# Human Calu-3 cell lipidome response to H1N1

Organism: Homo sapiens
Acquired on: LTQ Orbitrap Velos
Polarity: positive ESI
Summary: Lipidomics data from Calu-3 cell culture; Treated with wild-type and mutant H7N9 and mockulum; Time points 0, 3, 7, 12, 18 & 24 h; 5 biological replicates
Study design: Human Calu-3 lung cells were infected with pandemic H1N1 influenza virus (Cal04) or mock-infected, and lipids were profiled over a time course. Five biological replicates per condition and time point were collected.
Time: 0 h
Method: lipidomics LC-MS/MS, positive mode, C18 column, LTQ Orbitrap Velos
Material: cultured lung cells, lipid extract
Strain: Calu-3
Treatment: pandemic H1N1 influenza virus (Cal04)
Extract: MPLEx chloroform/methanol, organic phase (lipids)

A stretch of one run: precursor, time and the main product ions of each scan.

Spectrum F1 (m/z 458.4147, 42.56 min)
156.1030 | 55 / 174.0964 | 479 / 325.3338 | 999 / 440.4207 | 131 / 441.3587 | 27

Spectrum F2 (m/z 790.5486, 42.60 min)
183.9973 | 143 / 435.2806 | 148 / 463.2668 | 186 / 605.5968 | 999 / 606.4567 | 104 / 692.6577 | 79 / 731.5797 | 361 / 747.5728 | 80 / 772.6046 | 88 / 773.4802 | 205

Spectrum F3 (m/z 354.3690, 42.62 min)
103.0782 | 999 / 174.9805 | 899 / 211.0870 | 65 / 266.9523 | 108 / 295.2665 | 62 / 310.1377 | 278 / 319.2540 | 56 / 336.2348 | 442 / 337.2282 | 769 / 345.7250 | 61

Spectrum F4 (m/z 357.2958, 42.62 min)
115.0373 | 183 / 227.9220 | 133 / 237.9183 | 31 / 265.9371 | 32 / 267.9639 | 300 / 287.0027 | 51 / 298.8414 | 41 / 316.8534 | 999 / 317.8550 | 46 / 326.8488 | 249

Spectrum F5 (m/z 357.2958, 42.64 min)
115.0618 | 372 / 132.9942 | 182 / 156.9319 | 28 / 227.1599 | 157 / 245.0892 | 999 / 269.0200 | 29 / 313.8781 | 29 / 321.2506 | 29 / 339.2115 | 162 / 340.1267 | 54

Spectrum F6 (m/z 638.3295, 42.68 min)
255.2151 | 143 / 311.2953 | 130 / 441.2356 | 122 / 519.2773 | 126 / 579.2315 | 231 / 582.4053 | 350 / 583.3915 | 999 / 595.5552 | 199 / 621.3043 | 609 / 622.3735 | 865

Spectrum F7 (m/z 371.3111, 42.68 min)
111.0427 | 47 / 116.9665 | 143 / 129.0529 | 57 / 159.0127 | 29 / 195.0333 | 999 / 268.9461 | 66 / 310.9925 | 98 / 329.0027 | 103 / 353.0396 | 42 / 355.0651 | 26

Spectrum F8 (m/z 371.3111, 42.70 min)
111.0267 | 45 / 128.9760 | 202 / 146.9788 | 186 / 195.0940 | 54 / 241.1322 | 282 / 259.1516 | 999 / 295.0355 | 42 / 328.9748 | 284 / 353.1339 | 146 / 355.0456 | 449

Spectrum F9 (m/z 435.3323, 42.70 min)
98.9830 | 999 / 208.9502 | 119 / 210.9470 | 351 / 212.9436 | 106 / 322.9115 | 57

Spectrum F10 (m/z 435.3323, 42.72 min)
208.9131 | 41 / 210.8911 | 105 / 291.1972 | 48 / 320.9063 | 313 / 322.8733 | 999 / 323.9648 | 30 / 324.9230 | 353 / 375.1971 | 64 / 377.1632 | 36 / 417.3499 | 115

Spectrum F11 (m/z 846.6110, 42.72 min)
120.9644 | 81 / 128.9514 | 75 / 164.9191 | 179 / 184.0706 | 999 / 252.2615 | 77 / 264.2645 | 599 / 265.2682 | 500 / 266.2706 | 206 / 663.4832 | 148 / 801.1099 | 74

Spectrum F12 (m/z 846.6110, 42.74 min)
460.4257 | 130 / 521.6316 | 117 / 550.3115 | 119 / 661.6965 | 999 / 683.2910 | 100 / 786.9969 | 113 / 787.6394 | 352 / 790.6602 | 123 / 828.6593 | 371 / 829.6887 | 110

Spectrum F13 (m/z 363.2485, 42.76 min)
95.0842 | 149 / 109.0997 | 200 / 123.1153 | 150 / 149.0212 | 999 / 149.1293 | 112 / 157.0987 | 460 / 159.1142 | 396 / 271.9568 | 163 / 322.8480 | 297 / 332.8429 | 152

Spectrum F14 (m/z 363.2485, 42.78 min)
99.1325 | 201 / 148.9958 | 249 / 247.0384 | 999 / 265.1444 | 216 / 303.0514 | 92 / 305.0555 | 63 / 319.6898 | 50 / 321.2143 | 46 / 344.7450 | 44 / 345.3908 | 253

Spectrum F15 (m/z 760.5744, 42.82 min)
183.9968 | 999 / 185.0450 | 30 / 281.0507 | 41 / 429.0517 | 32 / 503.0868 | 35 / 505.1338 | 38 / 575.5436 | 59 / 619.5704 | 101 / 742.5326 | 291 / 743.5356 | 54

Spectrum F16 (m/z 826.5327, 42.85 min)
133.1027 | 23 / 145.9841 | 26 / 184.0708 | 999 / 207.9952 | 100 / 261.0458 | 25 / 289.0876 | 24 / 299.6924 | 26 / 522.3062 | 25 / 705.8447 | 25 / 731.3972 | 26

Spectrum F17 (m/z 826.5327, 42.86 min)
184.0558 | 376 / 413.0903 | 143 / 490.2657 | 109 / 606.5447 | 142 / 619.7492 | 389 / 641.7601 | 110 / 646.5836 | 134 / 767.7329 | 723 / 808.6842 | 365 / 826.5375 | 999

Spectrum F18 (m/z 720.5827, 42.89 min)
184.0428 | 999 / 357.3769 | 80 / 364.3413 | 181 / 535.5673 | 50 / 605.6347 | 144 / 646.9779 | 46 / 647.7050 | 47 / 661.3835 | 52 / 702.5112 | 190 / 703.5138 | 129

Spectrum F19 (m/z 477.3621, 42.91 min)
313.1892 | 96 / 365.3990 | 91 / 370.8799 | 127 / 417.2018 | 395 / 421.2828 | 179 / 433.3202 | 109 / 435.8083 | 113 / 441.4904 | 174 / 459.3930 | 999 / 460.3465 | 883

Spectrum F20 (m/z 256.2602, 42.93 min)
172.0876 | 62 / 181.1628 | 70 / 196.1412 | 117 / 197.0596 | 53 / 198.0581 | 50 / 214.0876 | 138 / 220.2717 | 243 / 227.0884 | 65 / 238.2022 | 999 / 239.1035 | 803

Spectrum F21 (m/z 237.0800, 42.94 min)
116.9667 | 787 / 134.9769 | 102 / 152.9873 | 28 / 195.0336 | 999 / 237.0803 | 74

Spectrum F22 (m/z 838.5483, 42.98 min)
383.2554 | 129 / 600.3607 | 133 / 620.3494 | 227 / 631.7021 | 171 / 653.7115 | 999 / 751.5477 | 142 / 753.6400 | 211 / 778.6100 | 337 / 779.6863 | 865 / 820.6511 | 225

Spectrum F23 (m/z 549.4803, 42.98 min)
95.0843 | 999 / 96.0876 | 288 / 97.1000 | 480 / 109.0998 | 751 / 121.0995 | 567 / 123.1152 | 469 / 135.1150 | 416 / 137.1305 | 231 / 237.2184 | 238 / 378.3963 | 299

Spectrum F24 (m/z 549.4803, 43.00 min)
237.1522 | 153 / 238.1582 | 107 / 239.1893 | 74 / 476.4776 | 66 / 491.1636 | 97 / 492.1718 | 68 / 507.4461 | 163 / 532.4133 | 999 / 533.3517 | 363 / 542.2669 | 87

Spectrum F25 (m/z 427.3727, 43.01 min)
101.0584 | 398 / 111.0426 | 999 / 117.0639 | 21 / 129.0529 | 663 / 143.0448 | 108 / 147.0632 | 84 / 269.2066 | 102 / 307.2566 | 85 / 404.6878 | 23 / 409.2590 | 25

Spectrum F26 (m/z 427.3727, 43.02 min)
111.0158 | 44 / 128.9949 | 105 / 269.1588 | 999 / 287.1789 | 225 / 307.2272 | 123 / 367.1591 | 44 / 409.2810 | 61 / 410.4070 | 41

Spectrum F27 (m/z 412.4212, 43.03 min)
100.0744 | 218 / 101.0587 | 142 / 111.0427 | 353 / 128.0689 | 327 / 189.0128 | 496 / 243.1710 | 169 / 244.1737 | 231 / 297.2738 | 205 / 301.1365 | 999 / 328.0760 | 210

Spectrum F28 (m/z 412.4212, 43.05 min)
128.0477 | 242 / 297.3493 | 153 / 301.2001 | 283 / 326.9052 | 135 / 352.2872 | 254 / 356.2443 | 377 / 370.1818 | 224 / 377.4059 | 153 / 394.2386 | 812 / 395.2365 | 999

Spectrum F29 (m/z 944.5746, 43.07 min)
474.4615 | 404 / 605.8942 | 404 / 640.3304 | 467 / 824.6610 | 767 / 857.7034 | 891 / 859.3431 | 681 / 870.7406 | 460 / 884.7169 | 453 / 900.2468 | 686 / 926.8881 | 999

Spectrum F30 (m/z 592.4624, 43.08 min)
104.1057 | 999 / 124.9981 | 38 / 184.0706 | 185 / 592.4609 | 432
